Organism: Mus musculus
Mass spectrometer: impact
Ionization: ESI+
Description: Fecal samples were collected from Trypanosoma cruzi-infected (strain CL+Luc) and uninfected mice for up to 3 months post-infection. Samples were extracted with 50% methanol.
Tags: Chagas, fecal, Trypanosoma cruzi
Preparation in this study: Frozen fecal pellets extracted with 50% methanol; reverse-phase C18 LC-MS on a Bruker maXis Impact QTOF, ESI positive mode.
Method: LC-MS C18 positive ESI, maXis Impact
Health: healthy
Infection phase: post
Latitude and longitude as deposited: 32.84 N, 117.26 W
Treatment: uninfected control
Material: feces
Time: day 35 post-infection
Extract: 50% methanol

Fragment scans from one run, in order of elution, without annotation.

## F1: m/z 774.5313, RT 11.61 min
774.5334 100
725.8347 14
725.4979 12
726.1697 9
482.3157 6
511.3369 5
453.2953 5
467.3119 5
737.5005 5
726.5043 4
117.0965 4
438.2895 4
496.3315 4
540.3586 4
621.4188 4
424.2770 4
447.2955 4
186.1286 3

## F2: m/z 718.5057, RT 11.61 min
447.2945 100
467.3132 91
505.3373 90
563.3766 83
438.2920 81
117.0961 80
621.4195 80
409.2709 79
389.2525 78
175.1382 76
679.4622 75
496.3315 71
714.9810 62
380.2498 60
525.3553 57
157.1278 47
554.3745 44
233.1799 42

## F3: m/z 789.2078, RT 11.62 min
789.2089 100
504.3311 5
467.3124 4
725.5028 4
117.0961 4
446.2883 3
175.1369 3
740.5071 3
725.8383 3
475.3091 3
740.1752 3
438.2898 3
496.3327 3
447.2957 3
533.3521 3
409.2690 3
389.2541 3
591.3919 3

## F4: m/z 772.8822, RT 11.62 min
725.5012 100
725.8392 78
726.1693 51
117.0964 49
511.3395 43
438.2901 40
767.5137 39
453.2959 35
175.1368 34
226.9574 33
482.3173 33
540.3578 33
737.5045 32
467.3118 31
505.3367 31
389.2570 28
409.2736 28
447.2954 28

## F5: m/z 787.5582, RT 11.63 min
117.0959 100
175.1366 99
505.3328 98
475.3093 96
446.2901 90
740.1758 89
467.3116 89
737.5023 87
496.3348 85
504.3307 83
438.2881 82
157.1284 77
380.2498 76
417.2658 74
447.2913 74
233.1772 70
409.2701 70
679.4604 68

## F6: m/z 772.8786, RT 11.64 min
725.8365 100
725.4982 70
726.1689 59
482.3174 41
117.0960 40
453.2946 34
511.3363 33
467.3120 33
525.3510 31
679.4615 31
424.2772 30
737.5020 30
496.3299 30
409.2706 30
419.2629 30
767.5153 30
447.2953 29
438.2924 28

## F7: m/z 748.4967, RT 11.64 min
725.8348 100
725.5001 89
726.1681 65
745.1838 48
744.8463 38
726.5052 34
745.5175 32
745.8471 19
726.8395 14
746.1863 7
727.1715 3

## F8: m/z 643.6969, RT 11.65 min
640.4082 100
640.9208 85
641.4213 58
438.2903 56
548.3576 48
117.0951 46
641.6786 46
641.9304 42
431.2780 41
402.2582 41
583.3995 41
628.4275 39
541.3524 39
460.3041 38
525.3605 35
526.3546 34
540.3572 34
518.3514 33

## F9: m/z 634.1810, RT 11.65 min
634.1793 100
226.9555 21
631.4041 10
158.9673 6
632.4078 6
409.2726 5
583.3941 5
467.3093 5
447.2953 5
90.9851 4
630.9139 4
496.3376 4
175.1357 3
395.2550 3
496.8333 3
525.8597 3
533.3547 3
453.2906 3

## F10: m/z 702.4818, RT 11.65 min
226.9558 100
698.9577 52
117.0973 52
684.7197 47
699.4563 43
700.2216 43
699.9675 41
525.3541 40
679.4667 39
681.9557 39
700.4677 39
158.9682 33
700.7211 30
99.0867 29
467.3156 29
684.9751 29
682.2104 29
87.0506 29

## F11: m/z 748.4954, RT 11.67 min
725.8338 100
725.4991 88
745.1815 88
726.1686 67
745.5163 64
744.8453 60
726.5034 40
745.8503 34
726.8351 15
746.1831 12
746.5097 4
727.1765 3

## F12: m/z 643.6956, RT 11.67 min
640.9162 100
640.4084 88
641.4194 64
409.2689 46
496.3331 45
431.2789 43
402.2625 34
554.3718 34
467.3108 32
389.2530 31
490.3223 31
519.3386 30
438.7915 27
117.0959 27
447.2915 26
518.3447 26
525.3474 25
541.3542 24

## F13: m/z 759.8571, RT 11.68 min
759.8568 100
740.5095 10
740.1778 8
431.2824 6
737.4995 5
438.2922 5
740.8435 4
489.3298 4
402.2600 4
679.4630 4
460.3027 4
518.3416 4
467.3113 4
496.3305 4
505.3358 3
447.2919 3
373.2410 3
117.0959 3

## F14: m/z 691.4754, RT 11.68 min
689.2087 100
688.9603 75
689.4532 73
117.0953 48
468.3042 36
497.3222 34
689.7118 28
216.9254 28
133.0896 26
226.9529 24
504.3302 24
115.0793 23
613.4124 23
381.2341 22
446.2880 22
548.3564 22
476.2984 21
653.4169 21

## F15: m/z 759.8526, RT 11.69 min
759.8539 100
117.0952 7
489.3224 6
409.2724 6
740.1698 6
438.2884 5
460.3026 5
505.3326 5
431.2819 5
380.2471 5
740.5099 4
547.3668 4
554.3709 4
496.3297 4
467.3078 4
737.4955 4
373.2390 4
433.2761 3

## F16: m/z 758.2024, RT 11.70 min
117.0968 100
740.5053 88
740.1678 77
467.3095 76
409.2693 75
754.8511 74
755.1833 73
431.2778 66
518.3459 65
175.1360 64
402.2587 64
460.3026 64
525.3542 64
496.3283 63
679.4626 63
438.2889 62
489.3219 61
756.4969 61

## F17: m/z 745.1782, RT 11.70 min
745.1792 100
725.8316 66
725.4954 59
726.1660 34
726.5016 17
409.2686 9
438.2872 9
726.8312 8
389.2508 8
467.3084 7
741.5101 7
737.5009 7
496.3282 7
447.2939 7
525.3491 6
380.2466 6
563.3779 6
621.4150 5

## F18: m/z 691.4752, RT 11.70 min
689.4539 100
689.2108 66
226.9537 52
688.9590 50
689.7066 43
117.0958 42
432.2763 40
439.2787 36
157.1269 35
554.3744 31
395.2501 31
216.9245 31
533.3510 30
374.2309 30
583.3924 29
541.8411 29
584.3905 29
691.4649 29

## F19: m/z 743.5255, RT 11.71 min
740.5075 100
740.1725 70
740.8410 65
725.8312 52
725.4953 48
741.1766 32
726.1675 26
741.5102 17
679.4576 13
467.3130 11
447.2938 10
438.2882 9
737.4985 9
409.2697 9
496.3317 9
726.5043 8
389.2514 8
380.2474 7

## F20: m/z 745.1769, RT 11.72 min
745.1775 100
725.8310 42
725.4966 32
726.1630 26
726.5032 11
438.2881 9
409.2670 9
467.3091 8
525.3504 8
380.2470 8
496.3290 7
679.4606 7
447.2905 7
389.2504 6
505.3321 6
737.4993 6
621.4195 5
175.1361 5

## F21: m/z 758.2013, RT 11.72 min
117.0954 100
460.2982 93
447.2912 89
431.2776 85
175.1372 85
438.2919 77
467.3073 71
491.3169 68
380.2453 67
389.2495 66
679.4578 66
756.4949 66
409.2684 65
505.3315 65
737.4984 64
433.2776 64
723.4828 64
496.3274 60

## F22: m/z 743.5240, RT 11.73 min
740.5042 100
740.1703 69
725.8315 54
740.8395 53
725.4974 52
741.1746 31
726.1638 26
438.2896 20
496.3288 20
467.3087 19
737.5003 16
505.3318 15
117.0957 14
409.2667 14
679.4582 14
447.2933 14
525.3498 14
621.4128 13

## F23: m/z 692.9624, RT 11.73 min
692.9617 100
468.3074 7
432.2732 6
454.2867 6
475.3112 6
691.4609 6
689.7116 5
226.9543 5
461.2866 5
117.0957 5
673.7069 5
679.4470 5
569.3779 5
489.3147 5
563.3585 5
519.3325 4
689.4476 4
133.0920 4

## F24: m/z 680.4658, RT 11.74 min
677.4052 100
678.1999 92
678.4440 89
678.7026 59
677.9496 56
133.0897 29
497.3214 29
562.3694 28
446.2825 28
504.3240 27
117.0955 26
226.9538 25
475.3087 24
667.4242 24
584.8829 23
519.3372 21
533.3507 21
439.2758 20

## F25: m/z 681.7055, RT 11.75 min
681.7070 100
678.4542 11
678.2018 10
679.4592 6
439.2795 6
678.7028 5
504.3300 5
461.2921 5
453.2904 5
678.9537 5
175.1340 4
548.3578 4
533.3553 4
417.2669 4
628.4106 4
511.3372 4
446.2873 4
667.4289 4

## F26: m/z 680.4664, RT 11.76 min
678.2010 100
677.4081 90
678.4504 60
677.9548 53
439.2817 39
678.7079 35
117.0963 23
115.0807 23
453.2969 22
678.9534 22
533.3508 22
526.8436 21
583.3923 21
435.2555 20
482.3158 20
677.6924 19
347.2046 19
409.2677 19

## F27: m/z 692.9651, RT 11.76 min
692.9654 100
482.3132 7
117.0964 7
505.3202 6
620.4194 5
504.3275 5
554.3673 5
226.9545 5
475.3069 5
439.2809 5
533.3396 5
555.3646 5
673.7054 5
689.4588 5
681.4595 4
526.3409 4
534.3405 4
497.3170 4

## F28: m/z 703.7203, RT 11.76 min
703.7188 100
226.9538 25
158.9695 8
554.3646 8
496.3259 8
117.0962 7
684.7158 7
504.3244 7
175.1374 6
467.3079 5
438.2870 5
447.2912 5
431.2774 4
402.2623 4
526.3294 4
643.4235 4
670.4453 4
583.3923 4

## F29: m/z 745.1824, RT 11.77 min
745.1829 100
467.3113 9
725.5009 9
725.8351 9
438.2911 9
409.2706 8
737.5041 7
496.3342 7
389.2548 6
525.3534 6
621.4224 6
679.4622 6
117.0968 5
447.2949 5
467.8148 5
726.1709 5
554.3743 5
505.3370 5

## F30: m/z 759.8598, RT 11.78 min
759.8589 100
460.3029 5
489.3252 5
438.2929 4
409.2715 4
431.2851 4
467.3131 4
547.3659 4
737.5009 4
433.2787 4
496.3315 3
117.0968 3
518.3471 3
505.3410 3
679.4617 3
402.2632 3
447.2959 3
389.2530 3

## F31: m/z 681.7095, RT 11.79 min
681.7101 100
175.1376 4
490.3149 4
504.3333 4
678.4589 4
496.3298 4
584.3856 4
475.3109 4
678.4114 4
679.4612 3
613.4105 3
642.4335 3
526.3405 3
177.1180 3
482.3144 3
540.8699 3
417.2672 3
570.3652 3

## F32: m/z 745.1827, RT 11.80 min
745.1834 100
467.3134 8
496.3328 8
438.2924 8
409.2724 7
737.5032 7
447.2943 6
525.3538 6
117.0964 5
679.4619 5
725.8362 5
505.3387 5
380.2505 5
389.2556 5
496.8366 5
554.3748 4
467.8145 4
563.3806 4

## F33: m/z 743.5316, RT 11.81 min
438.2915 100
467.3127 98
496.3329 88
409.2709 85
447.2947 80
525.3546 67
679.4611 64
117.0975 64
740.5094 61
737.5042 61
505.3383 59
389.2533 56
554.3731 52
563.3787 52
621.4219 52
380.2510 44
467.8138 43
438.7940 40

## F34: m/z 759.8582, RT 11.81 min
759.8590 100
409.2705 5
489.3252 5
431.2835 5
467.3133 4
438.2934 4
518.3460 4
460.3032 4
117.0956 4
496.3341 4
402.2624 3
737.5020 3
433.2810 3
723.4885 3
679.4629 3
447.2940 3
665.4474 3
505.3359 3

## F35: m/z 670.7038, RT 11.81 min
670.7041 100
667.4478 10
667.2071 7
511.3357 6
667.6924 5
482.3224 5
468.3009 4
475.3027 4
157.1266 4
226.9536 4
439.2879 4
424.2727 4
548.3526 4
525.3477 4
570.3787 3
89.0655 3
417.2681 3
591.4024 3

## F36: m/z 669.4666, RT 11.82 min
667.4501 100
667.1999 86
667.7007 63
226.9567 60
666.9485 60
482.3154 41
540.3643 36
555.3619 34
475.3076 34
438.2978 33
467.3204 33
424.2760 33
569.3774 31
667.1067 31
505.3369 30
526.8489 29
389.2504 28
158.9716 27

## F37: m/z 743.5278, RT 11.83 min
438.2903 100
467.3108 100
447.2942 86
737.4993 84
496.3316 82
525.3519 75
679.4606 74
409.2694 72
380.2488 63
621.4169 62
505.3353 61
554.3730 60
117.0965 56
740.5032 53
175.1371 52
389.2534 52
563.3771 51
496.8363 47

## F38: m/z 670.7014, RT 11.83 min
670.7004 100
667.4512 7
388.2437 5
667.1992 5
446.2851 5
226.9545 5
482.3171 5
490.3092 4
569.8771 4
366.2313 4
548.3497 4
667.7010 4
425.2728 4
489.3271 4
562.3696 4
563.3746 4
519.3321 4
453.2948 4

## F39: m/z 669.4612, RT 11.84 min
667.4485 100
226.9547 77
667.1985 71
666.9468 51
598.3959 46
439.2793 34
667.6928 34
496.3297 33
446.2855 33
175.1352 32
117.0961 32
666.4363 31
569.3817 31
381.2434 31
410.2578 30
158.9692 30
453.2914 29
424.2730 29

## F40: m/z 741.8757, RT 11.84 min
467.3103 100
438.2895 88
496.3306 82
409.2687 73
447.2946 71
679.4596 68
737.5030 67
525.3538 66
380.2485 63
621.4164 57
505.3351 52
389.2527 52
467.8114 50
554.3729 48
563.3782 42
117.0963 42
438.7906 40
496.8333 40

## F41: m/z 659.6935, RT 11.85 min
659.6939 100
656.4380 21
656.1920 20
656.6940 10
656.9484 9
562.3671 6
504.3279 6
395.2481 6
496.3326 5
453.2932 5
417.2617 5
388.2406 5
454.2899 5
226.9548 5
657.1923 4
216.9278 4
526.3440 4
446.2958 4

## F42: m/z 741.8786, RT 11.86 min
467.3109 100
438.2908 87
409.2699 84
496.3310 72
525.3533 66
679.4595 65
447.2946 65
737.5045 65
505.3369 55
621.4196 52
380.2490 52
438.7921 48
563.3768 47
554.3746 47
389.2551 46
467.8121 42
117.0969 42
175.1375 40

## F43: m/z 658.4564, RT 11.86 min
656.4460 100
656.1952 97
655.9427 83
656.6910 57
656.9476 50
424.2751 30
395.2571 29
511.3398 24
533.3498 24
446.2897 22
534.3485 22
489.3215 22
417.7697 22
133.0900 21
453.2910 21
563.3680 20
504.3318 20
432.2794 20

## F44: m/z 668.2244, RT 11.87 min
226.9542 100
555.3633 66
533.3505 65
158.9683 55
482.3183 53
511.3343 53
417.2708 52
526.3477 52
460.3021 50
540.3599 49
447.2918 48
409.2675 43
403.2437 41
87.0511 39
424.2787 37
584.3860 37
388.2515 37
380.2448 36

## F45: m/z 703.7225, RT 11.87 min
703.7237 100
226.9553 54
583.3931 15
467.3093 14
496.3366 14
554.3724 13
117.0957 13
701.4783 12
115.0810 10
525.3548 10
670.4494 10
496.8414 9
670.9412 9
158.9682 9
542.3391 8
380.2504 8
99.0856 8
438.2880 7

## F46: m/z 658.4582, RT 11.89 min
656.1899 100
656.7003 59
656.4432 51
555.3612 42
655.9433 39
547.3768 30
526.3459 28
216.9282 27
489.3310 27
504.3320 27
409.2703 26
388.2485 26
375.2318 25
460.3083 24
475.3055 24
518.3483 24
467.3126 24
117.0978 23

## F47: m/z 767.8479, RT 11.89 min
745.1850 100
744.8507 87
745.5204 68
745.8542 35
764.5312 17
764.1945 15
746.1889 14
764.8619 11
746.5286 7
226.9577 6
765.1939 5
765.5267 4

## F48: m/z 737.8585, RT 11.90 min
438.2952 100
447.2962 96
117.0973 95
496.3348 92
467.3137 90
505.3391 83
409.2709 81
175.1381 77
563.3809 75
525.3575 73
679.4666 67
389.2539 67
380.2497 64
621.4191 57
554.3765 45
233.1788 39
186.1289 39
157.1085 38

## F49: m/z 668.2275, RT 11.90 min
226.9566 100
496.3365 59
158.9683 50
460.3009 47
409.2713 46
511.3427 41
389.2429 41
583.3995 40
569.3871 39
540.3611 39
431.2815 37
482.3236 37
424.2787 37
554.3680 36
518.3428 34
547.3666 32
417.2579 32
175.1365 31

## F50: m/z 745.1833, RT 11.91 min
745.1829 100
467.3126 8
438.2913 7
496.3325 6
447.2956 6
737.5037 6
525.3540 5
409.2703 5
389.2548 4
679.4622 4
380.2505 4
505.3378 4
621.4202 4
554.3753 4
563.3785 4
496.8356 3
525.8558 3
438.7935 3

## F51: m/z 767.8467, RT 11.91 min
745.1820 100
744.8477 90
745.5170 59
745.8514 36
764.5298 22
764.1898 18
764.8615 17
746.1865 16
746.5234 8
765.1896 8
226.9554 5
765.5317 4

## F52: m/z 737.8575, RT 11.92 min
447.2959 100
467.3109 92
438.2908 87
117.0962 75
505.3360 69
389.2531 69
496.3344 68
409.2717 64
621.4214 64
175.1381 63
679.4602 63
525.3528 63
563.3781 54
380.2498 54
554.3781 46
583.3951 41
233.1806 40
186.1295 39

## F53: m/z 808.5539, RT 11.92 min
808.5566 100
759.8607 10
745.1877 6
759.5253 6
533.3547 5
562.3712 5
409.2682 5
99.0863 4
744.8472 4
117.0974 4
760.1935 4
496.3361 4
745.5093 4
554.3745 4
446.2863 4
388.2451 4
505.3394 4
533.8637 3

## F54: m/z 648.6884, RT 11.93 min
648.6895 100
645.1895 18
645.6843 17
645.4369 11
646.9306 9
646.4297 8
645.9366 5
158.9675 5
446.2805 5
424.2760 4
634.1747 4
475.3105 4
547.3632 4
467.3083 4
540.3632 4
405.2479 4
477.3080 4
497.3279 3

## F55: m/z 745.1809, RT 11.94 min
745.1808 100
467.3109 7
438.2906 7
409.2700 7
496.3324 7
737.5031 6
447.2937 5
525.3529 5
679.4601 5
380.2488 5
621.4195 4
505.3350 4
554.3748 4
389.2526 4
438.7924 4
563.3774 4
467.8116 3
117.0961 3

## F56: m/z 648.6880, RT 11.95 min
648.6865 100
645.1824 9
645.6979 7
646.9285 6
467.3115 5
646.4362 5
645.4253 4
117.0966 4
540.3553 4
409.2713 4
461.2927 4
475.3236 3
359.2247 3
424.7753 3
388.2469 3
525.3474 3
373.2389 3
226.9518 3

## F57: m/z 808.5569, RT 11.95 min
808.5544 100
438.2898 6
744.8494 6
759.8490 5
496.3324 5
745.1896 4
525.3528 4
759.5209 4
417.2634 4
157.1290 4
388.2476 4
467.3128 3
679.4522 3
446.2872 3
117.0978 3
563.3770 3
554.3702 3
175.1365 3

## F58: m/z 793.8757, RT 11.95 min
793.8797 100
745.1806 22
744.8472 19
745.5164 14
745.8461 6
467.3098 6
453.2936 5
117.0956 5
496.3361 4
424.2788 4
395.2549 4
157.1288 4
737.5003 4
569.3780 4
767.5169 4
583.3932 4
438.2886 4
525.3515 4

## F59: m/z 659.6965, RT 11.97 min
659.6935 100
438.2915 5
467.3128 5
431.2803 4
496.3275 3
525.3487 3
555.3667 3
402.2624 3
117.0961 3
554.3704 3
497.3216 3
548.3534 3
380.2500 3
447.2896 3
511.3376 3
175.1378 2
541.3446 2
482.3172 2

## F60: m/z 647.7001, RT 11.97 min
645.1928 100
644.9363 95
645.4370 61
409.2734 57
467.3163 51
446.2857 51
525.3539 50
645.6838 49
511.3349 44
533.3504 44
226.9567 42
583.3963 41
482.3131 41
540.3632 41
388.2451 40
431.2861 40
417.2670 38
645.9366 38

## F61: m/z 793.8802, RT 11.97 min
793.8798 100
745.1808 20
744.8469 13
745.5149 11
745.8524 5
496.3296 5
453.2949 4
598.4006 4
482.3190 4
117.0960 4
525.3554 4
395.2519 4
438.2880 4
505.3336 4
467.3113 3
175.1381 3
737.5043 3
389.2504 3

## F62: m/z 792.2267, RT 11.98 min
744.8458 100
745.1808 85
745.5181 67
511.3373 35
745.8458 32
453.2953 31
438.2898 30
767.5187 27
117.0955 26
99.0863 25
511.8388 24
737.5038 24
409.2680 23
233.1770 23
157.1298 22
395.2567 21
226.9549 21
467.3093 21

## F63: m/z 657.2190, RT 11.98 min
467.3068 100
431.2845 90
438.2896 90
554.3755 84
460.3072 84
467.8105 83
554.8741 75
402.2614 72
395.2554 68
424.2771 65
453.2853 65
570.3622 63
409.2725 62
489.3242 62
653.4152 61
511.3380 61
541.3610 60
547.3638 59

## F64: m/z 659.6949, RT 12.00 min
659.6948 100
496.3318 4
438.2889 4
554.3718 3
467.3149 3
621.4244 3
460.3049 3
409.2730 2
525.3537 2
489.3214 2
117.0962 2
424.2711 2
431.2851 2
547.3648 2
133.0912 2
518.3494 2
226.9549 2
548.3526 2

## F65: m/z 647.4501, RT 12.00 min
645.1815 100
453.2934 54
446.2876 54
644.9322 51
562.3757 49
645.4324 47
467.3113 46
424.2744 44
525.3496 43
409.2694 42
496.3345 42
117.0968 40
525.8600 39
158.9705 39
175.1383 39
115.0818 38
583.3926 38
482.8130 37

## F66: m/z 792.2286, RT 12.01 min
744.8479 100
745.1844 86
745.5110 71
482.3172 41
511.3442 36
117.0955 34
745.8558 34
409.2720 33
563.3829 32
438.2912 32
496.3308 31
115.0808 30
569.3813 30
540.3591 30
467.3101 29
233.1791 28
157.1271 27
447.2959 27

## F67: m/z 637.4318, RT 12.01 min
637.4325 100
226.9554 53
634.1793 28
634.4298 28
158.9699 26
633.9234 21
634.6834 20
117.0970 11
496.3292 10
634.9265 9
409.2700 9
554.3717 9
90.9814 8
635.4153 8
438.2964 7
362.9298 6
468.2958 6
313.2083 6

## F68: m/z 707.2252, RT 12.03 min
707.2281 100
703.9717 11
704.4782 10
613.4066 7
175.1372 6
705.4666 6
117.0966 6
583.3939 6
670.9520 6
670.4499 6
496.3320 6
87.0506 6
555.3720 5
703.7219 5
554.3769 5
657.4448 5
584.3892 5
519.3320 5

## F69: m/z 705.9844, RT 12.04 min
226.9549 100
703.4765 65
703.7183 54
704.4685 48
175.1375 40
158.9689 39
704.2341 38
703.9783 37
117.0952 30
380.2506 30
525.3436 29
670.7083 28
526.3383 28
613.4118 28
670.9542 25
439.2778 25
591.3901 24
685.4659 24

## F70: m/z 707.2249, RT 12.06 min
707.2263 100
175.1375 9
117.0968 8
438.2892 8
670.9501 7
468.3060 7
705.4712 7
504.3290 7
409.2683 6
226.9553 6
497.3228 6
555.3763 6
525.3542 6
526.3436 5
583.3972 5
467.3143 5
496.3336 5
670.4496 5

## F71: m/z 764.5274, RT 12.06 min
764.5288 100
745.1827 50
744.8450 38
745.5164 31
745.8512 15
467.3132 12
496.3323 10
737.4990 9
438.2899 9
679.4647 8
447.2935 8
389.2544 7
525.3536 7
409.2709 7
563.3784 7
760.8569 6
505.3370 6
554.3730 6

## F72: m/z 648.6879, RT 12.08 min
648.6896 100
467.3153 4
496.3336 4
554.3735 4
525.3544 4
380.2476 4
409.2688 3
438.2864 3
548.3601 3
438.7945 3
646.9341 3
431.2794 3
525.8536 3
371.2451 3
583.9025 3
583.3974 3
554.8844 3
447.2944 3

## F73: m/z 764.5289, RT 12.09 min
764.5287 100
744.8471 26
745.1835 25
745.5140 13
496.3342 12
467.3109 10
438.2899 9
409.2685 9
745.8517 8
525.3519 7
737.5040 7
447.2969 7
117.0963 6
438.7907 6
505.3362 6
554.3748 6
496.8305 5
621.4202 5

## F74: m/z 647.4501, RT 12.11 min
525.3574 100
409.2697 92
438.2892 81
554.3754 76
461.2977 68
467.3121 62
447.2932 54
548.3565 53
432.2722 51
496.3369 49
157.1276 49
583.3909 47
505.3365 47
577.3755 46
351.2282 46
496.8284 45
389.2502 45
555.3736 45
